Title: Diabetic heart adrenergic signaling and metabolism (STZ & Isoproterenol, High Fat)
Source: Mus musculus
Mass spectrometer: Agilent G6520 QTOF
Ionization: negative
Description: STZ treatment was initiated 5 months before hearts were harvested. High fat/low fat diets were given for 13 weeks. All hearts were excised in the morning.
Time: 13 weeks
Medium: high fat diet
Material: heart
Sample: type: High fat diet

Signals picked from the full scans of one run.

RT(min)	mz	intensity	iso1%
5.54	851.538	1.4e3	-
5.55	1049.602	2.5e3	-
5.55	421.110	2.4e3	-
5.57	436.082	2.0e3	-
5.57	775.519	8.5e2	-
5.57	167.098	8.3e2	-
5.59	108.013	3.3e3	-
5.59	762.482	1.3e3	-
5.59	349.106	1.1e3	-
5.59	380.075	1.0e3	-
5.59	558.118	9.4e2	-
5.59	313.223	9.0e2	-
5.59	969.555	8.2e2	-
5.60	173.108	1.8e3	-
5.60	353.326	1.5e3	-
5.60	135.127	1.0e3	-
5.60	490.229	8.6e2	-
5.60	199.156	8.3e2	-
5.62	761.539	1.5e3	-
5.62	212.058	1.5e3	-
5.62	821.508	1.5e3	-
5.62	914.602	1.1e3	-
5.62	938.958	8.5e2	-
5.64	535.133	4.3e3	28
5.64	478.065	1.2e3	-
5.64	168.009	1.1e3	-
5.65	1048.600	3.8e3	-
5.65	136.025	3.6e3	-
5.65	647.214	1.2e3	-
5.65	177.032	1.0e3	-
5.65	711.915	9.6e2	-
5.65	1056.603	8.8e2	65
5.67	161.036	1.4e3	-
5.67	115.053	1.1e3	-
5.69	429.164	3.7e3	-
5.69	557.114	3.4e3	-
5.69	888.595	2.9e3	37
5.69	1074.611	2.2e3	57
5.69	609.166	1.7e3	-
5.69	846.523	1.1e3	-
5.70	718.213	1.6e3	-
5.70	827.516	1.2e3	-
5.70	874.459	8.3e2	-
5.72	543.119	2.0e3	-
5.72	1050.609	1.3e3	-
5.72	293.162	8.7e2	-
5.72	199.159	8.3e2	-
5.74	581.206	1.9e3	-
5.74	465.142	1.9e3	-
5.74	573.119	9.9e2	-
5.74	695.444	9.2e2	56
5.74	842.929	9.1e2	-
5.74	141.009	8.1e2	-
5.75	488.116	1.7e3	-
5.75	359.101	1.0e3	-
5.75	847.620	8.6e2	-
5.75	1084.580	8.4e2	100
5.77	766.508	3.6e3	-
5.77	326.020	1.4e3	-
5.79	488.229	1.9e3	-
5.79	642.534	1.0e3	-
5.79	479.155	9.4e2	-
5.79	680.588	9.3e2	-
5.79	502.093	8.9e2	-
5.79	615.073	8.2e2	-
5.80	466.135	1.9e3	-
5.80	180.049	1.2e3	-
5.82	647.219	1.8e3	-
5.82	340.990	1.5e3	-
5.82	696.231	1.4e3	-
5.82	857.334	1.3e3	-
5.82	573.089	1.0e3	-
5.82	536.136	9.3e2	-
5.82	134.023	8.3e2	-
5.84	327.015	3.4e3	18
5.84	1024.599	2.2e3	70
5.85	177.031	9.0e2	-
5.87	806.531	1.4e3	55
5.87	407.139	1.3e3	-
5.87	353.328	1.1e3	-
5.87	430.165	9.2e2	-
5.89	625.237	1.8e3	-
5.89	763.503	1.5e3	-
5.89	442.112	8.3e2	-
5.90	254.063	1.6e3	-
5.90	747.470	1.1e3	-
5.90	262.116	9.1e2	-
5.92	780.523	2.5e3	-
5.92	239.064	2.1e3	-
5.92	443.110	1.0e3	-
5.92	775.517	8.9e2	-
5.93	289.043	3.2e3	-
5.93	165.082	2.0e3	-
5.93	222.089	1.3e3	-
5.93	157.002	9.4e2	-
5.93	558.444	8.3e2	-
5.95	722.460	1.6e3	-
5.95	329.237	1.2e3	-
5.97	285.086	2.5e3	-
5.97	160.089	1.9e3	-
5.98	767.512	1.9e3	-
5.98	763.495	1.6e3	-
5.98	752.519	8.7e2	-
5.98	197.066	8.1e2	-
6.00	721.455	2.2e3	-
6.00	147.076	2.0e3	-
6.00	727.492	1.1e3	-
6.00	649.217	8.7e2	-
6.02	777.521	9.7e2	-
6.02	450.142	9.2e2	-
6.02	847.588	8.8e2	-
6.03	812.509	2.8e3	-
6.03	429.355	1.9e3	-
6.03	101.018	1.8e3	-
6.03	781.525	1.4e3	-
6.03	882.550	1.1e3	-
6.03	753.445	9.6e2	60
6.05	349.106	8.4e2	-
6.07	849.553	3.0e3	-
6.07	727.489	1.1e3	-
6.07	329.235	1.1e3	-
6.07	217.017	9.5e2	-
6.08	824.513	3.6e3	51
6.08	155.098	1.6e3	-
6.08	695.440	1.4e3	-
6.08	158.974	9.6e2	-
6.10	813.513	1.5e3	-
6.12	726.512	2.3e3	-
6.13	253.201	1.1e3	-
6.13	876.534	9.7e2	-
6.15	198.061	2.3e3	-
6.15	730.456	1.1e3	-
6.18	159.093	1.5e3	-
6.18	221.060	1.2e3	-
6.18	791.523	1.1e3	-
6.18	110.969	1.1e3	-
6.18	823.534	9.2e2	-
6.20	847.574	1.2e3	-
6.20	146.005	9.2e2	-
6.22	249.133	2.8e3	17
6.22	538.169	1.7e3	-
6.22	858.553	1.6e3	54
6.22	727.500	1.3e3	-
6.23	627.474	1.7e3	-
6.23	991.920	8.8e2	-
6.25	851.554	2.5e3	-
6.25	380.072	9.0e2	-
6.25	391.271	8.4e2	-
6.27	876.514	1.0e3	-
6.27	736.465	8.8e2	-
6.28	769.484	2.9e3	-
6.32	343.108	1.9e3	-
6.32	719.454	1.1e3	-
6.32	672.444	1.0e3	38
6.32	877.551	8.8e2	-
6.32	635.179	8.0e2	-
6.33	271.087	1.5e3	-
6.33	736.455	9.6e2	-
6.33	92.922	9.4e2	-
6.33	393.357	8.0e2	-
6.35	838.523	1.4e3	-
6.35	1009.976	8.3e2	-
6.35	540.169	8.3e2	-
6.37	698.459	3.2e3	39
6.37	120.031	1.1e3	-
6.37	842.935	9.4e2	-
6.38	850.551	4.4e3	-
6.38	796.505	1.8e3	-
6.38	243.035	1.7e3	-
6.38	208.058	1.0e3	-
6.38	752.508	8.8e2	-
6.40	742.511	4.4e3	47
6.42	879.563	8.8e2	-
6.42	253.202	8.5e2	-
6.42	540.163	8.5e2	-
6.43	378.073	2.8e3	-
6.43	825.545	1.6e3	-
6.43	253.203	8.3e2	-
6.45	284.253	1.1e3	-
6.45	896.582	8.8e2	-
6.45	874.543	8.2e2	-
6.47	852.541	2.9e3	56
6.47	671.441	1.9e3	-
6.47	753.458	9.4e2	-
6.48	757.522	1.8e3	-
6.50	271.088	1.2e3	-
6.50	876.529	9.7e2	-
6.52	878.548	1.4e3	-
6.52	730.453	1.1e3	-
6.52	693.423	1.0e3	-
6.52	765.523	9.1e2	-
6.52	286.087	8.8e2	-
6.53	756.521	3.6e3	-
6.53	814.519	1.8e3	-
6.53	719.444	1.1e3	59
6.55	768.522	2.1e3	-
6.55	292.059	1.6e3	-
6.55	872.585	1.1e3	-
6.55	247.031	1.0e3	-
6.55	141.083	8.1e2	-
6.56	826.525	4.2e3	-
6.56	824.544	3.2e3	-
6.56	847.582	1.1e3	-
6.58	723.469	2.1e3	68
6.58	782.535	1.8e3	-
6.58	479.157	9.9e2	-
6.58	815.522	8.2e2	-
6.60	846.556	3.1e3	-
6.61	827.528	2.2e3	-
6.61	221.058	1.7e3	-
6.61	407.138	1.2e3	-
6.61	744.487	1.1e3	-
6.61	803.518	1.1e3	68
6.61	359.103	1.0e3	-
6.63	367.341	2.2e3	-
6.63	895.579	1.4e3	-
6.63	731.457	8.6e2	48
6.65	800.515	2.1e3	52
6.65	483.094	1.0e3	-
6.66	171.093	1.3e3	-
6.66	854.542	1.2e3	-
6.66	171.124	1.0e3	-
6.68	128.027	1.7e3	-
6.68	727.504	9.0e2	-
6.70	380.074	1.0e3	-
6.70	479.154	9.7e2	-
6.70	359.104	8.4e2	-
6.71	271.087	1.2e3	-
6.73	806.532	1.2e3	-
6.75	738.480	2.7e3	51
6.75	116.955	8.0e2	-
6.76	202.037	1.3e3	-
6.76	750.501	9.0e2	-
6.81	853.552	1.9e3	-
6.81	847.565	1.1e3	-
6.83	876.481	8.9e2	-
6.83	791.537	8.6e2	-
6.85	871.579	2.2e3	-
6.85	329.235	9.8e2	-
6.86	645.279	1.9e3	43
6.88	828.534	2.1e3	-
6.88	316.103	1.1e3	-
6.88	803.501	1.0e3	-
6.88	731.454	8.1e2	-
6.90	765.530	1.1e3	-
6.90	208.057	1.0e3	-
6.90	836.517	8.1e2	-
6.91	258.907	1.1e3	-
6.91	778.529	1.0e3	-
6.91	325.016	9.0e2	-
6.93	757.527	1.1e3	-
6.93	769.517	1.1e3	-
6.93	878.547	1.1e3	-
6.93	783.536	9.9e2	-
6.95	854.557	1.9e3	56
6.95	739.484	1.3e3	-
6.96	643.264	2.4e3	37
6.96	303.218	1.6e3	26
6.96	829.534	1.2e3	-
7.00	145.078	2.8e3	-
7.00	240.010	1.1e3	-
7.00	882.505	8.1e2	60
7.01	146.012	8.2e2	-
7.03	242.067	2.5e3	-
7.03	170.996	1.3e3	-
7.03	775.509	1.0e3	-
7.03	284.251	9.7e2	-
7.03	847.577	9.5e2	-
7.03	963.616	8.1e2	-
7.05	802.522	1.9e3	-
7.06	803.515	1.2e3	-
7.08	209.996	2.8e3	-
7.08	329.227	1.4e3	-
7.08	777.520	9.4e2	-
7.10	774.505	2.9e3	-
7.10	202.039	2.0e3	-
7.11	851.569	1.2e3	-
7.11	838.531	1.1e3	-
7.11	248.961	1.0e3	-
7.11	289.044	1.0e3	-
7.11	682.563	9.2e2	-
7.11	620.575	9.2e2	-
7.11	856.542	8.8e2	-
7.13	677.223	2.7e3	38
7.13	765.521	1.2e3	-
7.15	778.522	9.4e2	-
7.15	832.535	8.1e2	-
7.16	852.559	2.2e3	51
7.16	227.186	8.7e2	-
7.16	804.531	8.5e2	-
7.18	146.018	9.8e2	-
7.20	641.247	1.6e3	45
7.20	679.224	1.4e3	-
7.20	744.476	8.2e2	-
7.21	356.203	3.8e3	-
7.21	601.301	1.6e3	22
7.21	766.518	8.7e2	-
7.23	181.059	3.5e3	-
7.23	392.178	1.4e3	43
7.23	208.060	1.2e3	-
7.23	822.515	9.3e2	-
7.23	803.516	9.2e2	-
7.23	791.539	8.7e2	-
7.24	726.513	1.2e3	-
7.24	163.031	1.1e3	-
7.24	757.526	1.0e3	-
7.24	804.522	9.0e2	-
7.24	240.008	8.9e2	-
7.26	657.255	8.5e2	-
7.28	238.013	2.4e3	-
7.28	858.519	8.5e2	-
7.28	357.208	8.0e2	-
7.29	159.093	4.1e3	-
7.29	285.084	1.6e3	-
7.29	807.962	1.5e3	-
7.31	765.521	1.1e3	-
7.34	682.568	1.1e3	-
7.34	796.506	8.6e2	-
7.36	855.551	8.6e2	-
7.38	193.042	1.0e3	-
7.38	239.959	9.1e2	-
7.39	598.283	1.2e3	-
7.39	841.543	9.6e2	-
7.39	832.540	9.4e2	61
7.41	858.502	9.1e2	47
7.41	682.558	8.7e2	-
7.43	139.976	1.9e3	-
7.44	846.524	1.9e3	-
7.44	804.532	8.7e2	-
7.46	830.534	1.4e3	-
7.46	857.497	1.4e3	-
7.48	597.280	3.6e3	-
7.48	271.089	8.7e2	-
7.49	765.511	1.4e3	-
7.51	331.252	1.3e3	-
7.51	220.108	1.2e3	-
7.54	116.956	9.8e2	-
7.56	775.518	8.9e2	-
7.58	247.031	1.4e3	-
7.59	776.519	1.4e3	-
7.59	165.044	9.3e2	-
7.61	764.488	3.8e3	-
7.61	329.228	1.1e3	-
7.63	537.487	2.6e3	-
7.63	482.102	1.6e3	-
7.63	325.019	8.1e2	-
7.64	176.035	1.5e3	-
7.64	853.565	9.3e2	-
7.64	657.551	8.2e2	-
7.66	806.527	1.4e3	-
7.68	965.967	1.6e3	-
7.69	571.267	1.9e3	35
7.69	134.052	9.3e2	-
7.71	374.159	1.4e3	-
7.71	821.516	1.0e3	-
7.73	134.054	1.3e3	-
7.74	327.218	1.4e3	-
7.74	824.540	9.1e2	-
7.76	154.938	1.7e3	-
7.76	775.507	1.1e3	-
7.76	120.034	1.0e3	-
7.78	115.069	4.0e3	-
7.78	791.530	1.1e3	-
7.78	136.000	8.8e2	-
7.78	670.544	8.7e2	-
7.79	443.113	2.0e3	-
7.79	208.059	1.0e3	-
7.79	116.953	9.0e2	-
7.81	599.211	2.1e3	55
7.81	176.036	1.6e3	-
7.81	442.116	1.5e3	-
7.81	172.090	1.2e3	-
7.83	596.503	2.6e3	-
7.83	247.035	1.0e3	-
7.86	635.186	1.8e3	-
7.86	407.140	9.7e2	-
7.87	802.520	1.3e3	-
7.87	597.505	1.2e3	-
7.87	258.909	1.2e3	-
7.87	146.018	9.5e2	-
7.87	248.961	9.4e2	-
7.89	682.565	1.2e3	-
7.91	806.516	1.2e3	-
7.91	120.031	8.9e2	-
7.91	632.571	8.9e2	35
7.92	482.102	1.5e3	-
7.92	122.960	1.1e3	-
7.92	852.569	1.0e3	-
7.92	541.118	8.2e2	-
7.92	637.182	8.1e2	-
7.94	172.948	2.2e3	-
7.94	232.991	1.0e3	-
7.96	832.548	1.6e3	63
7.96	779.466	1.3e3	-
7.96	872.533	1.1e3	-
7.96	208.060	1.0e3	-
7.96	926.492	9.1e2	-
7.96	249.025	8.3e2	-
7.97	896.563	2.2e3	-
7.97	846.514	1.5e3	44
